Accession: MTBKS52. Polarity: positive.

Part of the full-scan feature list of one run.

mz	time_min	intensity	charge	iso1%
143.955	0.17	2.1e1	-	-
142.955	0.22	1.5e1	-	-
112.952	0.22	1.4e1	-	-
186.949	0.27	3.1e1	-	-
186.951	0.31	3.8e1	-	-
145.924	0.31	2.7e1	-	-
158.956	0.36	7.5e1	-	-
128.946	0.42	3.7e1	-	-
128.949	0.43	3.3e1	-	-
130.963	0.44	3.9e1	-	-
117.930	0.49	1.7e1	-	-
158.958	0.53	8.0e1	-	-
142.959	0.56	2.0e1	-	-
145.927	0.57	2.9e1	-	-
186.953	0.59	2.3e1	-	-
143.951	0.59	2.0e1	-	-
117.929	0.59	1.6e1	-	-
128.948	0.60	3.3e1	-	-
142.955	0.62	1.5e1	-	-
117.935	0.68	2.1e1	-	-
132.997	0.69	3.5e1	-	-
300.895	0.70	5.0e1	-	-
152.034	0.70	3.3e1	-	-
153.035	0.70	2.2e1	-	-
145.937	0.70	2.2e1	-	-
113.013	0.70	1.8e1	-	-
151.946	0.70	1.8e1	-	-
984.784	0.70	1.8e1	-	-
611.870	0.71	8.1e1	-	-
755.821	0.71	6.9e1	-	-
256.934	0.71	6.6e1	-	-
754.834	0.71	6.5e1	-	-
528.869	0.71	6.3e1	-	-
110.312	0.71	6.3e1	-	-
614.855	0.71	6.3e1	-	-
529.854	0.71	6.0e1	-	-
584.873	0.71	5.6e1	-	-
645.827	0.71	5.5e1	-	-
871.776	0.71	4.9e1	1	78
675.794	0.71	4.8e1	-	-
726.842	0.71	4.8e1	-	-
558.830	0.71	4.5e1	-	-
583.871	0.71	4.3e1	-	-
681.803	0.71	4.2e1	-	-
110.676	0.71	3.5e1	-	-
683.808	0.71	3.4e1	-	-
149.948	0.71	2.9e1	-	-
105.000	0.71	2.3e1	-	-
538.867	0.71	2.3e1	-	-
955.767	0.71	2.0e1	-	-
710.764	0.71	1.8e1	-	-
496.894	0.72	7.5e1	-	-
557.835	0.72	7.4e1	-	-
525.888	0.72	7.0e1	-	-
498.891	0.72	6.5e1	-	-
442.859	0.72	6.3e1	-	-
785.792	0.72	5.4e1	-	-
100.022	0.72	5.3e1	-	-
682.793	0.72	4.6e1	-	-
787.778	0.72	4.4e1	-	-
185.955	0.72	4.3e1	-	-
482.847	0.72	4.3e1	-	-
727.838	0.72	4.0e1	-	-
843.785	0.72	3.3e1	-	-
115.988	0.72	3.1e1	-	-
117.942	0.72	3.1e1	-	-
110.541	0.72	2.5e1	-	-
957.763	0.72	2.5e1	-	-
1016.710	0.72	1.7e1	-	-
943.763	0.72	1.6e1	-	-
285.884	0.73	4.8e1	-	-
900.765	0.73	4.2e1	-	-
784.804	0.73	4.0e1	-	-
123.039	0.73	3.0e1	-	-
469.903	0.73	1.6e1	-	-
301.891	0.74	4.5e1	-	-
241.991	0.74	3.3e1	-	-
368.873	0.74	3.0e1	-	-
950.476	0.80	8.1e1	-	-
1282.335	0.80	5.3e1	-	-
133.058	0.84	6.0e1	-	-
131.050	0.85	7.0e1	-	-
134.044	0.85	7.0e1	-	-
310.812	0.85	6.1e1	-	-
388.890	0.85	4.1e1	-	-
177.054	0.86	6.0e1	-	-
203.046	0.87	8.3e1	-	-
249.031	0.87	5.0e1	-	-
298.988	0.87	4.5e1	-	-
118.082	0.87	4.4e1	-	-
159.047	0.89	3.2e1	-	-
104.063	0.90	2.7e1	-	-
149.061	0.91	3.9e1	-	-
364.060	0.93	7.8e1	-	-
664.176	0.93	6.8e1	-	-
677.161	0.93	6.6e1	-	-
146.085	0.93	6.0e1	-	-
112.048	0.93	4.8e1	-	-
204.080	0.93	4.2e1	-	-
115.035	0.93	3.6e1	-	-
